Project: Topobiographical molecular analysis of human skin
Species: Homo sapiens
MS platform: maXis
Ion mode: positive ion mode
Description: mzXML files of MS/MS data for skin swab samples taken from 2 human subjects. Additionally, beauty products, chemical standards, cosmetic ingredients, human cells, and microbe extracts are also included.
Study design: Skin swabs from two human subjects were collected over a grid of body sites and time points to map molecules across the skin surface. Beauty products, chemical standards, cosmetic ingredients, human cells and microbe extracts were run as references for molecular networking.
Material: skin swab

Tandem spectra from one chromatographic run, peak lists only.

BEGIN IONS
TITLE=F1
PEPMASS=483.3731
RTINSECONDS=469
483.368 100
481.362 16
383.311 11
195.124 9
142.934 8
436.377 6
384.317 6
435.365 6
239.242 5
463.275 5
239.144 4
227.129 4
385.310 4
267.172 4
326.274 3
123.113 3
150.032 3
464.269 3
END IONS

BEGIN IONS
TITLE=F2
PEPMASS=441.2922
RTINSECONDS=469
361.329 100
151.096 71
362.334 36
133.086 26
175.131 23
117.091 12
152.095 10
95.052 9
161.132 9
423.361 9
149.132 8
309.232 8
427.358 8
121.103 8
363.349 8
97.099 7
101.095 7
107.070 7
END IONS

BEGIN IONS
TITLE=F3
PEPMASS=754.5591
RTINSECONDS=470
752.074 100
751.574 79
754.553 51
752.576 49
173.153 12
117.090 8
115.110 8
233.175 5
744.066 4
234.177 4
175.130 3
231.194 3
743.060 3
291.218 3
174.155 2
743.565 2
752.251 2
116.116 2
END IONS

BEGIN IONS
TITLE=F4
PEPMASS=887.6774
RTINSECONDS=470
173.153 100
231.194 85
115.110 30
289.235 26
291.213 19
887.670 19
347.277 18
175.134 14
348.281 14
232.199 13
309.222 12
117.089 10
174.155 10
406.314 9
249.204 8
307.245 8
349.261 8
247.190 8
END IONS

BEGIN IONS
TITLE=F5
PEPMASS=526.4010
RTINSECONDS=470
526.394 100
517.881 71
518.382 38
523.360 25
520.357 17
518.883 13
524.362 13
133.084 11
520.859 8
519.384 5
521.366 5
524.422 4
102.066 4
188.103 3
227.124 3
305.158 3
339.289 2
349.179 2
END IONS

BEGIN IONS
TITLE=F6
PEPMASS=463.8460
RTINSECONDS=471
383.313 100
455.327 34
463.840 25
384.315 24
452.848 19
173.154 18
455.827 18
115.111 16
243.178 13
233.171 11
453.349 11
385.319 11
231.193 10
214.152 8
456.331 7
301.217 7
272.695 7
272.193 5
END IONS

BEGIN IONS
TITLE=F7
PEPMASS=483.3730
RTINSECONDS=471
483.367 100
383.308 33
481.368 32
133.086 15
384.311 11
450.357 10
463.266 10
107.965 9
476.340 9
155.097 9
151.102 8
217.144 8
221.223 8
97.102 8
307.260 8
480.351 8
147.121 8
168.137 8
END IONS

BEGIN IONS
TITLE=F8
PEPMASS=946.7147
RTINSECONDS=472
946.704 100
929.673 4
930.683 2
485.252 2
486.251 2
111.118 1
931.689 1
417.293 1
243.172 1
290.252 1
293.186 1
295.293 1
229.114 1
298.740 1
380.253 1
397.249 1
425.361 1
117.090 1
END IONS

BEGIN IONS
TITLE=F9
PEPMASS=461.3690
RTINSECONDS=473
455.326 100
173.153 75
452.850 58
455.828 42
115.111 37
243.174 36
383.313 35
453.353 34
214.154 32
231.195 32
272.196 17
361.329 16
301.218 13
453.853 12
117.090 11
301.714 10
330.240 9
174.155 9
END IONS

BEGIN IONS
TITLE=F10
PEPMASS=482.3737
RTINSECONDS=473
473.854 100
476.333 78
474.356 68
482.367 63
476.834 41
474.859 18
383.312 14
477.341 14
351.200 11
133.085 10
480.388 9
243.142 9
276.154 9
463.395 9
475.360 8
210.115 7
340.208 7
125.133 7
END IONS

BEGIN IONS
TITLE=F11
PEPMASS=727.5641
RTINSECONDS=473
727.556 100
177.111 54
133.087 32
503.300 31
313.306 26
221.138 26
397.245 21
357.329 18
265.160 15
269.277 15
683.527 15
169.203 13
283.177 13
161.119 13
724.473 12
621.491 11
327.200 11
175.132 10
END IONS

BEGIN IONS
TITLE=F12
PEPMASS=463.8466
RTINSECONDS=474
455.325 100
173.152 58
243.174 43
455.828 42
214.155 38
454.321 29
452.847 27
231.194 25
272.196 24
383.310 22
453.346 21
456.328 18
115.112 15
454.822 15
185.132 15
329.185 13
174.156 13
453.854 13
END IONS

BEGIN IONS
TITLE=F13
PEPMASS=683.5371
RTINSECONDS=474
683.529 100
133.084 45
313.310 40
459.283 31
357.334 29
177.111 26
221.135 23
358.334 17
353.212 13
265.163 13
680.468 11
249.158 10
269.283 10
309.191 10
397.241 9
125.130 9
161.116 9
225.254 9
END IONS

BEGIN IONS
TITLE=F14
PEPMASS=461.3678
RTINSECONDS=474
455.327 100
452.848 68
173.153 54
453.349 53
115.111 51
214.154 46
454.318 43
452.341 34
383.309 25
455.828 24
461.364 23
243.176 23
456.329 23
231.193 22
269.715 20
451.843 17
272.195 16
133.084 15
END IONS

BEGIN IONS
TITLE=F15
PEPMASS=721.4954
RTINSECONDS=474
719.553 100
185.135 71
370.378 62
717.295 51
273.182 49
295.847 49
299.266 49
365.128 49
714.061 49
123.080 47
145.119 47
218.135 47
309.180 47
327.755 47
443.682 47
521.419 47
719.880 47
115.109 44
END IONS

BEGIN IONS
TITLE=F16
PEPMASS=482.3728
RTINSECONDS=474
405.350 100
473.854 71
463.400 63
476.325 51
482.367 40
351.199 33
480.419 28
329.312 27
406.358 25
476.837 25
474.345 23
195.124 21
479.345 19
133.088 18
177.090 17
276.154 17
383.315 17
239.155 15
END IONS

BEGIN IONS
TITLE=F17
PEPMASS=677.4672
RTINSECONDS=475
677.461 100
365.134 9
324.162 4
366.132 4
131.116 3
337.102 3
675.473 3
351.885 3
396.200 3
121.046 3
388.764 3
556.296 3
135.043 3
367.175 3
389.199 3
501.252 3
666.236 3
675.422 3
END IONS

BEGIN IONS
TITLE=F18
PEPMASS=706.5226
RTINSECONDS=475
706.518 100
365.133 24
702.555 13
355.715 12
703.569 11
173.153 10
215.150 10
133.088 10
175.135 10
399.249 10
144.072 9
191.107 9
227.195 9
233.164 9
663.453 9
176.990 9
199.141 9
231.195 9
END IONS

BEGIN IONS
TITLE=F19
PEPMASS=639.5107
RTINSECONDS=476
639.502 100
133.084 74
313.310 74
177.110 61
221.139 43
415.249 36
357.334 32
117.089 25
595.475 25
134.088 25
225.258 20
269.283 20
173.154 20
309.187 19
559.420 19
265.163 18
141.113 18
545.460 14
END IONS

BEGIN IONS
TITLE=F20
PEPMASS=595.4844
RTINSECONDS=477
595.478 100
133.085 70
177.112 42
371.226 36
313.308 30
357.333 23
221.135 18
372.228 13
265.164 12
134.090 11
225.258 10
314.314 10
551.445 9
327.201 9
117.090 9
427.341 8
283.173 8
309.193 8
END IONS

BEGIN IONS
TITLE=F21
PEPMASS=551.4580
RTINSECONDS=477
551.451 100
133.085 92
327.201 75
177.111 61
427.337 49
313.310 43
357.336 35
221.138 25
428.340 25
269.281 22
178.118 21
283.173 19
239.147 16
507.290 16
507.430 15
225.261 13
463.402 12
265.163 12
END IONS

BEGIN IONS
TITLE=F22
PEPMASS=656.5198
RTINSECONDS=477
639.502 100
640.505 55
133.087 40
641.506 22
221.133 21
313.312 14
177.111 13
415.258 11
309.191 10
338.251 10
568.939 10
196.103 9
314.311 9
327.197 9
357.334 9
429.204 9
266.185 8
301.220 8
END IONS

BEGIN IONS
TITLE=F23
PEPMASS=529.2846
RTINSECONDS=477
529.277 100
295.148 9
142.938 8
157.124 8
451.432 7
509.427 7
233.175 7
405.359 6
226.150 5
219.099 5
313.275 5
107.085 5
133.084 5
199.127 4
232.161 4
221.129 4
221.220 4
291.208 4
END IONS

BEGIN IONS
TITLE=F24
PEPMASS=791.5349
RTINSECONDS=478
791.527 100
789.619 5
529.412 4
788.560 4
329.254 4
748.533 4
173.118 4
467.319 4
441.048 4
229.141 4
181.148 3
215.136 3
95.085 3
173.152 3
185.994 3
569.475 3
117.089 3
152.116 3
END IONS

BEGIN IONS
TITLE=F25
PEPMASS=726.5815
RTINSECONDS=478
709.546 100
177.111 39
710.546 38
133.086 24
383.350 18
397.243 16
365.136 14
95.085 12
459.275 12
185.130 11
99.083 10
89.061 10
109.102 10
233.170 10
273.162 10
283.169 10
381.346 9
165.154 9
END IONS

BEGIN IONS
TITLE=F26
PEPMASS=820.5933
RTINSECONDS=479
820.586 100
817.629 27
816.633 23
175.134 17
617.443 16
529.266 13
818.570 12
818.645 12
192.109 11
325.284 11
117.093 10
390.168 10
492.403 10
173.152 10
224.113 10
270.239 10
483.308 10
368.215 9
END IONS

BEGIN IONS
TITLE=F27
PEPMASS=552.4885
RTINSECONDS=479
552.483 100
507.424 17
177.112 9
133.086 7
508.424 7
283.175 6
327.201 6
313.308 5
221.143 4
427.338 3
265.162 3
357.332 2
509.421 2
328.200 2
178.115 2
117.092 2
463.400 2
471.363 2
END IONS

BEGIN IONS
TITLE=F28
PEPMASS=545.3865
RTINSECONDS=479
545.379 100
206.138 4
449.384 4
273.203 4
264.188 4
215.164 3
465.275 3
450.384 3
463.273 3
235.156 3
389.247 2
449.539 2
484.358 2
129.093 2
464.298 2
155.095 2
135.038 2
542.248 2
END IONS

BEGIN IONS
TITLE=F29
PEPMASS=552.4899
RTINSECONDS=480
552.482 100
507.420 34
471.366 32
283.176 16
472.365 11
508.419 9
485.394 7
133.086 6
549.359 6
509.421 5
177.110 5
473.370 5
550.422 5
117.089 4
249.174 4
385.189 4
136.110 4
284.178 4
END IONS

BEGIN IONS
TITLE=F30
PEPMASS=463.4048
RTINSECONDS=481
239.148 100
133.085 96
419.371 42
177.111 36
313.308 19
195.122 17
420.374 13
240.152 12
151.096 10
225.256 9
221.137 9
357.333 7
155.178 6
314.312 6
269.284 6
449.386 6
111.113 5
141.163 5
END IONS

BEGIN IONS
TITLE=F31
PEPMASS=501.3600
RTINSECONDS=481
501.355 100
405.356 22
173.155 6
406.363 6
457.322 6
499.380 5
219.117 5
227.132 5
292.230 5
372.907 5
105.029 4
137.104 4
233.213 4
178.981 4
193.135 4
231.198 4
323.239 4
408.374 4
END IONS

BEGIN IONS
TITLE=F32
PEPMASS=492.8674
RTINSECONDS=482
481.870 100
484.348 74
482.371 46
231.194 42
173.152 39
490.382 34
484.848 28
485.348 27
482.870 25
117.090 23
115.109 20
301.220 19
490.877 17
232.194 16
289.235 15
299.241 15
243.178 15
330.239 15
END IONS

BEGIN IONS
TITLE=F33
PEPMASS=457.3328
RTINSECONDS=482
457.327 100
437.338 5
206.134 4
423.399 4
243.256 4
354.707 4
196.978 3
116.061 3
130.159 3
153.165 3
312.285 3
121.100 3
283.232 3
325.255 3
397.327 3
END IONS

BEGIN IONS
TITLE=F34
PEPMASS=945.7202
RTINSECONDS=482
573.303 100
173.153 61
471.365 58
231.195 41
574.309 27
472.365 20
289.237 16
115.111 14
117.090 13
441.355 12
174.155 11
945.707 11
232.197 9
551.320 9
575.300 8
233.173 8
175.134 8
347.277 8
END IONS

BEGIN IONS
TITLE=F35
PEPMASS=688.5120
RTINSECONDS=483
688.504 100
685.557 27
471.359 19
606.441 12
302.204 11
686.560 11
203.099 9
684.551 9
134.014 9
214.154 9
278.150 9
338.832 9
174.155 9
269.726 9
295.297 8
581.436 8
589.481 8
643.313 8
END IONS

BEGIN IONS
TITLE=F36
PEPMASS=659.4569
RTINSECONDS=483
659.449 100
175.131 12
573.298 10
186.118 8
471.386 8
191.148 8
235.180 7
639.517 7
221.138 7
574.298 7
605.496 7
112.046 6
357.062 6
117.093 6
453.353 6
469.318 6
475.846 6
115.112 6
END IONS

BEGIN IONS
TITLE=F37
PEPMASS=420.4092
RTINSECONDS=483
195.123 100
196.126 18
133.085 18
375.347 15
353.305 13
151.095 11
274.264 9
405.362 9
107.068 8
177.109 8
401.226 8
134.088 7
153.165 7
154.163 7
221.188 7
354.293 7
125.131 7
156.181 7
END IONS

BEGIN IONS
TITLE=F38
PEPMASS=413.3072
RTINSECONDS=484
413.303 100
109.100 9
162.136 8
411.299 8
237.158 8
393.356 8
113.132 7
386.107 7
159.114 7
215.180 7
245.183 7
353.293 7
313.259 6
347.754 6
217.193 5
399.312 5
END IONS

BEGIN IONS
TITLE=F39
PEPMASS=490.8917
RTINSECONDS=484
481.871 100
484.348 70
173.153 49
482.372 39
484.850 29
115.111 26
243.175 22
482.873 19
231.195 17
214.155 15
490.885 15
117.091 14
233.174 14
269.718 13
272.196 12
298.737 10
175.132 10
347.277 9
END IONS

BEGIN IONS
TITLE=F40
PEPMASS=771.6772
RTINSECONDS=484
397.330 100
768.563 33
753.572 31
769.067 24
133.086 23
768.075 23
770.051 22
233.173 20
173.149 19
398.334 19
769.560 19
221.144 18
754.576 18
709.542 17
353.302 16
369.808 14
301.140 12
383.340 12
END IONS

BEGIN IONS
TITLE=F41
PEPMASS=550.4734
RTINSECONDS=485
533.440 100
534.444 40
550.467 35
471.363 30
283.173 20
177.109 17
133.086 14
472.370 13
339.325 8
450.389 8
535.445 7
221.136 6
284.180 5
451.392 4
449.382 4
445.391 3
340.325 3
239.147 3
END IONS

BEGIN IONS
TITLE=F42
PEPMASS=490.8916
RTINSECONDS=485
481.869 100
484.349 59
482.372 45
173.153 42
484.849 37
115.111 26
243.175 23
214.155 22
482.873 19
490.884 19
231.195 17
269.717 14
272.196 14
233.174 12
117.090 12
485.350 9
175.131 8
289.236 8
END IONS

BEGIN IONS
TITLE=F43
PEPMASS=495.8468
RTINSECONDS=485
492.862 100
495.841 85
493.363 77
484.348 64
484.849 51
485.352 37
173.153 34
243.175 23
214.154 23
493.866 21
272.197 15
115.111 14
231.194 13
301.218 13
272.697 10
117.090 9
485.851 8
330.240 8
END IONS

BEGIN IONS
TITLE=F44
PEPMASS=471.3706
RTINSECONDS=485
175.133 100
117.090 88
471.364 66
233.174 43
173.154 36
115.112 20
118.094 17
176.135 12
309.224 11
291.217 10
115.075 9
174.150 9
367.272 9
407.303 9
349.262 8
251.179 8
108.087 7
292.218 7
END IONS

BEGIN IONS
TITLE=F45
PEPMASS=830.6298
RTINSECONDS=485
311.293 100
312.300 16
313.305 15
813.598 13
173.152 10
505.364 9
814.602 7
227.126 7
214.154 6
527.429 6
575.295 6
733.278 6
102.097 6
269.723 6
357.288 6
487.399 6
133.065 6
272.203 6
END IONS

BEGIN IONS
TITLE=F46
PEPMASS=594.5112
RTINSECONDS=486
515.391 100
577.466 66
516.398 37
578.472 19
327.201 18
133.085 14
511.442 12
177.108 10
471.366 9
221.136 9
579.477 9
494.415 8
512.452 8
493.415 7
284.187 6
517.402 6
384.357 5
557.211 5
END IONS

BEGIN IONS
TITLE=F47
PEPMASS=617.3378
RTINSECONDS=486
497.379 100
498.387 50
539.467 34
538.464 32
513.377 28
142.939 26
239.085 22
614.506 22
455.290 21
177.046 20
149.020 18
165.124 18
259.199 18
425.334 18
453.353 18
540.259 18
598.920 18
129.107 17
END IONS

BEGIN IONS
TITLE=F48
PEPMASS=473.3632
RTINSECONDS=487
117.090 100
175.132 95
173.153 81
233.173 57
291.215 41
115.111 33
349.256 32
174.154 26
234.177 17
407.300 15
309.230 14
465.342 14
292.216 13
231.195 12
471.362 9
261.207 8
118.092 8
131.105 8
END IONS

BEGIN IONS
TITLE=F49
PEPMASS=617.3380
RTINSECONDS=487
617.331 100
538.461 13
497.379 9
142.937 5
498.384 5
513.379 5
239.082 4
243.175 4
514.380 4
287.145 4
539.467 4
537.371 3
537.441 3
265.104 3
499.393 2
361.257 2
572.910 2
614.960 2
END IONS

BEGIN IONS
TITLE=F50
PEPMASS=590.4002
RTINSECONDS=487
510.435 100
493.408 70
511.438 37
494.411 30
515.388 13
577.463 11
239.147 8
283.171 8
495.418 6
512.436 6
299.292 4
270.062 4
536.384 4
343.318 4
587.454 4
197.131 3
181.153 3
257.142 3
END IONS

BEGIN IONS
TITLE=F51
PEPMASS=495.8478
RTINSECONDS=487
493.363 100
484.347 99
492.860 93
484.850 78
214.155 47
493.865 43
173.153 43
485.350 42
243.176 30
272.195 29
115.111 21
301.216 19
174.158 18
185.133 18
231.192 16
485.854 16
117.090 12
175.132 10
END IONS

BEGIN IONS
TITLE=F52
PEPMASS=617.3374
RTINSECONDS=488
617.331 100
538.468 15
497.381 14
539.470 9
498.391 8
142.935 7
615.422 6
513.377 5
493.415 5
514.378 4
272.193 4
499.384 4
537.379 4
239.087 3
283.112 3
537.437 3
327.197 3
398.264 3
END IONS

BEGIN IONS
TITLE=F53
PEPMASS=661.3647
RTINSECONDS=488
541.406 100
142.937 30
265.103 27
557.399 25
542.411 24
582.490 21
659.449 21
538.460 20
195.064 18
361.263 17
497.385 16
543.400 15
287.145 14
243.121 13
283.111 13
449.318 13
581.459 12
239.087 11
END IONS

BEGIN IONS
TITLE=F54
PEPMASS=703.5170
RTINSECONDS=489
603.444 100
133.084 96
365.134 69
177.110 58
618.337 57
134.088 46
702.008 46
117.092 45
604.443 45
575.389 41
700.508 38
701.522 38
377.210 37
697.467 37
141.164 36
700.552 36
312.301 35
582.487 35
END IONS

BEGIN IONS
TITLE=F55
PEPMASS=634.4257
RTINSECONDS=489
554.461 100
537.433 37
559.414 30
555.460 29
556.466 27
538.438 16
133.087 10
631.448 7
407.310 7
631.288 6
328.205 6
214.156 5
630.009 5
577.917 5
357.284 4
272.161 4
272.695 4
336.100 4
END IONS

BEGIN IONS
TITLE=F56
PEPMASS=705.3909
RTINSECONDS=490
705.383 100
703.507 35
585.432 25
586.437 8
694.992 8
695.496 6
133.085 5
582.491 5
355.788 4
365.135 3
583.496 3
605.461 3
617.326 3
276.158 3
309.127 3
625.488 3
378.301 3
239.085 3
END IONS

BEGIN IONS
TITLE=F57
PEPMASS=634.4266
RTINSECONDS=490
554.461 100
537.433 38
555.467 35
559.419 26
538.440 17
141.115 10
539.442 9
556.469 6
117.091 6
557.477 5
311.291 5
385.798 5
416.798 5
536.232 5
554.562 4
126.064 4
386.728 4
99.041 4
END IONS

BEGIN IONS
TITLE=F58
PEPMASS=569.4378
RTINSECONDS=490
569.430 100
560.916 48
561.921 28
561.419 25
563.902 22
157.123 21
115.073 13
562.908 13
233.172 12
564.411 12
530.863 11
528.396 10
563.387 10
99.081 10
235.157 9
197.123 9
493.408 9
566.445 9
END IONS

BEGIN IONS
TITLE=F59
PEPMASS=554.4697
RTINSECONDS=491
537.435 100
534.443 98
177.113 64
283.174 55
552.450 50
528.996 41
535.446 40
551.465 39
538.435 36
498.363 33
133.087 31
175.130 30
521.375 30
528.123 23
119.102 22
508.861 22
551.341 22
117.089 21
END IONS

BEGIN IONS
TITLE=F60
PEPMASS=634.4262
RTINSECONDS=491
554.461 100
555.462 40
559.420 29
537.432 24
538.441 15
133.089 7
556.469 6
299.286 5
317.708 5
159.104 4
221.133 4
186.121 4
313.249 4
621.481 4
630.462 4
250.204 4
480.807 4
597.422 4
END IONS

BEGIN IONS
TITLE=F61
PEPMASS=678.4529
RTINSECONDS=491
598.489 100
599.488 48
603.445 27
600.492 22
365.135 17
581.463 14
672.976 14
582.491 12
221.140 9
673.487 7
546.846 7
133.087 6
177.109 6
337.102 6
102.073 5
367.152 5
372.242 5
214.154 5
END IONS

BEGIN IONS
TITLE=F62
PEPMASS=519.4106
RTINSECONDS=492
510.890 100
513.368 65
511.392 63
173.152 36
513.867 33
511.894 30
269.717 25
175.137 21
115.112 20
512.397 19
117.090 19
514.376 16
231.195 15
243.177 15
327.759 15
301.718 14
452.853 14
301.215 13
END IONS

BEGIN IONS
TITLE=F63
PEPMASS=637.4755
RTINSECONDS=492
559.416 100
637.467 90
560.418 41
554.464 19
555.464 11
133.085 9
628.954 9
629.456 7
556.462 6
221.137 5
177.112 5
102.067 4
629.963 3
631.429 3
377.211 3
117.091 3
134.089 3
429.275 3
END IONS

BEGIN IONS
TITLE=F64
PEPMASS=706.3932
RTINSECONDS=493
706.385 100
585.432 71
586.435 21
265.105 8
587.442 8
239.086 8
625.422 6
283.113 6
405.292 6
142.939 5
626.518 5
365.136 5
287.145 4
601.428 4
309.125 4
195.058 3
243.119 3
617.334 3
END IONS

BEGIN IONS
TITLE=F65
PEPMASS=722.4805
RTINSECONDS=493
642.512 100
643.518 47
626.516 39
647.465 29
625.487 24
627.523 11
644.519 10
598.485 5
227.198 5
171.135 5
418.045 5
645.527 4
719.381 4
720.518 4
231.185 4
341.270 4
719.485 4
145.122 3
END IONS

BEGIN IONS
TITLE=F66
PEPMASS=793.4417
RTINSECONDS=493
793.435 100
673.483 37
692.497 17
674.485 14
693.508 13
791.517 7
691.488 7
629.453 6
670.536 6
705.374 5
713.531 5
694.503 3
450.317 3
585.430 3
713.588 3
150.102 3
227.204 3
791.016 3
END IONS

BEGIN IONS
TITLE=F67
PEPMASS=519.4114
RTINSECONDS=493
510.891 100
519.405 81
511.394 71
513.370 36
173.152 30
511.896 26
231.195 23
269.718 21
513.869 20
115.112 20
298.739 11
327.760 11
233.172 10
243.176 10
405.321 9
117.090 7
214.156 7
514.371 7
END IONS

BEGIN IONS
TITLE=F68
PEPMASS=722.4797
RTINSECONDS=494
642.514 100
643.514 34
647.469 19
626.517 18
625.492 16
644.520 9
627.526 8
133.085 5
451.227 3
598.493 3
356.780 3
115.114 3
195.155 3
444.348 3
209.110 3
266.165 3
272.193 3
524.369 3
END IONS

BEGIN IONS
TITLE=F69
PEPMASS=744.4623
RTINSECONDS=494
647.470 100
173.153 39
648.473 38
231.194 19
233.174 14
115.111 10
269.716 9
117.090 9
243.175 9
289.237 9
629.456 9
272.195 8
214.154 8
649.476 8
175.133 8
185.133 5
298.739 5
327.757 5
END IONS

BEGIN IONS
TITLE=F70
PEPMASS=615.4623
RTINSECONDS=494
615.455 100
606.941 12
607.441 9
133.085 8
609.916 5
102.066 4
177.112 4
607.943 4
608.440 4
124.081 3
144.079 3
421.239 3
613.348 3
480.807 3
265.166 2
377.216 2
605.946 2
609.416 2
END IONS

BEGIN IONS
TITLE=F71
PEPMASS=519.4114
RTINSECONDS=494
510.892 100
519.405 66
511.392 58
173.153 31
513.369 28
115.111 19
511.894 17
269.718 14
513.868 14
231.194 13
298.739 12
117.090 9
243.175 9
327.760 7
214.156 6
272.195 6
512.394 6
301.217 5
END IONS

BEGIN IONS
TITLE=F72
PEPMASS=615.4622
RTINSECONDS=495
615.453 100
606.942 19
133.084 18
607.945 6
177.110 4
483.273 4
608.467 3
341.336 3
609.419 3
607.441 3
447.408 3
613.479 2
155.097 2
269.719 2
613.342 2
102.068 2
173.154 2
337.106 2
END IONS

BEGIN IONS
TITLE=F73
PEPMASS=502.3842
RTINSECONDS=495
173.153 100
233.174 81
117.090 57
175.131 55
291.216 45
115.111 41
231.194 34
234.177 33
499.395 32
407.296 24
500.399 23
349.257 20
174.153 15
425.310 13
289.234 12
231.158 12
232.184 11
262.195 10
END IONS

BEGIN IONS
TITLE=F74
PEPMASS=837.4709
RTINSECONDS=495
837.462 100
717.510 24
718.516 14
736.521 12
738.527 10
737.529 7
835.620 6
735.522 5
750.414 5
749.411 4
834.582 4
705.391 3
719.506 3
239.093 3
751.140 3
175.148 2
131.087 2
174.142 2
END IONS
